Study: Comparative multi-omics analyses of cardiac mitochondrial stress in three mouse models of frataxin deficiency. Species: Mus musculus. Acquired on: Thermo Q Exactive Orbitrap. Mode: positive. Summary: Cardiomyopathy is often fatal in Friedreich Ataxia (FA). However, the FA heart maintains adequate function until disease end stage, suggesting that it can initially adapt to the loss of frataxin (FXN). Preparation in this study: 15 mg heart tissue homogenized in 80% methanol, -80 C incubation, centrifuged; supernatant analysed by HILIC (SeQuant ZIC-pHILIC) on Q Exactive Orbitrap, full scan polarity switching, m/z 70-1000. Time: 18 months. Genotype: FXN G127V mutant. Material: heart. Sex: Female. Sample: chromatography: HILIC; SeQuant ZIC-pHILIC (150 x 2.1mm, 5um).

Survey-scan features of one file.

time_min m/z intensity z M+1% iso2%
11.69 365.113 3.6e4 - - -
11.69 91.058 2.7e4 - - -
11.71 663.143 7.4e4 - - -
11.71 115.050 5.2e4 - - -
11.71 291.069 5.0e4 - - -
11.71 330.553 4.9e4 - - -
11.71 273.040 3.7e4 - - -
11.71 212.085 3.3e4 - - -
11.71 188.128 2.8e4 - - -
11.73 157.061 3.1e5 - - -
11.73 289.052 2.8e5 1 18 -
11.73 74.024 2.5e5 - - -
11.73 311.034 1.8e5 - - -
11.73 175.072 1.7e5 - - -
11.73 271.104 1.1e5 - - -
11.73 135.042 5.6e4 - - -
11.73 122.076 4.5e4 - - -
11.73 213.018 3.4e4 - - -
11.73 259.060 2.8e4 - - -
11.73 147.071 2.8e4 - - -
11.75 276.119 3.0e5 - - -
11.75 156.027 2.0e5 - - -
11.75 438.067 1.5e5 - - -
11.75 254.045 1.2e5 - - -
11.75 422.089 1.2e5 - - -
11.75 267.082 1.1e5 - - -
11.75 638.214 8.7e4 - - -
11.75 528.162 6.8e4 - - -
11.75 298.101 6.2e4 - - -
11.75 446.060 5.6e4 - - -
11.75 557.116 5.6e4 - - -
11.75 219.098 5.1e4 - - -
11.75 271.093 4.5e4 - - -
11.75 114.062 4.5e4 - - -
11.75 199.039 4.2e4 - - -
11.75 273.119 3.9e4 - - -
11.75 255.059 3.7e4 - - -
11.75 259.051 3.5e4 - - -
11.75 219.035 3.5e4 - - -
11.75 233.077 3.4e4 - - -
11.75 257.062 3.2e4 - - -
11.75 316.080 3.0e4 - - -
11.75 200.059 2.9e4 - - -
11.75 277.047 2.7e4 - - -
11.75 249.108 2.5e4 - - -
11.75 198.124 2.5e4 - - -
11.77 134.050 9.8e4 - - -
11.77 216.036 5.3e4 - - -
11.77 134.060 3.0e4 - - -
11.77 238.067 2.8e4 - - -
11.77 479.076 2.7e4 - - -
11.77 466.053 2.7e4 - - -
11.79 470.144 1.3e5 - - -
11.79 103.087 1.3e5 - - -
11.79 232.141 1.3e5 - - -
11.79 306.093 8.8e4 - - -
11.79 289.064 7.1e4 - - -
11.79 114.071 5.0e4 - - -
11.79 247.129 4.2e4 - - -
11.79 460.050 4.0e4 - - -
11.79 212.053 3.3e4 - - -
11.79 236.073 2.8e4 - - -
11.79 313.031 2.7e4 - - -
11.79 297.968 2.6e4 - - -
11.81 527.159 3.0e5 - - -
11.81 105.042 2.2e5 - - -
11.81 327.011 1.8e5 - - -
11.81 119.090 1.5e5 - - -
11.81 151.087 1.4e5 - - -
11.81 333.028 1.3e5 - - -
11.81 291.040 7.8e4 - - -
11.81 147.113 7.3e4 - - -
11.81 280.103 7.2e4 - - -
11.81 256.092 6.0e4 - - -
11.81 271.046 5.7e4 - - -
11.81 424.077 4.8e4 - - -
11.81 323.145 3.6e4 - - -
11.81 482.032 3.5e4 - - -
11.81 312.036 2.7e4 - - -
11.81 183.077 2.6e4 - - -
11.84 205.082 1.6e5 - - -
11.84 204.087 7.6e4 - - -
11.84 204.134 6.6e4 - - -
11.84 199.044 4.4e4 - - -
11.84 261.121 3.6e4 - - -
11.84 355.010 3.1e4 - - -
11.86 332.095 1.7e5 - - -
11.86 169.058 9.7e4 - - -
11.86 318.203 6.3e4 - - -
11.86 238.017 3.8e4 - - -
11.86 193.983 3.3e4 - - -
11.86 184.097 2.9e4 - - -
11.86 94.065 2.7e4 - - -
11.88 522.204 1.3e5 1 19 -
11.88 270.148 4.6e4 - - -
11.88 336.078 4.5e4 - - -
11.88 122.077 4.0e4 - - -
11.88 324.046 3.2e4 - - -
11.88 133.075 3.0e4 - - -
11.88 142.948 2.8e4 - - -
